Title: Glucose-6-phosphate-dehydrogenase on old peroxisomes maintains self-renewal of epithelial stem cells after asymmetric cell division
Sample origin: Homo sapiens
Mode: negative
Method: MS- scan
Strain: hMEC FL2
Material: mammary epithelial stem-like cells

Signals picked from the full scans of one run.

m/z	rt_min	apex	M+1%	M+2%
573.300	2.76	3.3e4	24	-
641.300	2.85	1.8e3	-	-
485.300	2.94	1.8e4	34	11
484.300	2.94	1.4e3	-	-
573.300	3.74	3.1e3	-	-
567.300	5.98	1.4e3	-	-
782.600	10.98	3.1e4	43	12
797.600	11.68	1.9e4	-	-
831.600	12.43	2.0e4	-	-
830.600	13.64	2.3e3	-	-
858.600	13.83	2.9e3	-	-
832.600	13.88	1.0e4	58	17
858.700	15.28	3.8e3	-	-
857.600	15.33	7.9e3	-	-
832.600	15.47	2.4e3	-	-
859.600	17.06	2.6e3	-	-
860.600	17.29	1.4e3	-	-
520.900	21.73	1.7e3	-	-
521.000	21.92	1.6e3	-	-
520.900	23.32	1.9e3	-	-
401.000	24.53	6.2e2	-	-
453.000	25.19	7.4e2	-	-
400.900	25.23	5.8e2	-	-
400.800	25.47	6.1e2	-	-
401.900	25.98	8.7e2	-	-
521.000	26.31	1.2e3	-	-
401.000	26.36	6.9e2	-	-
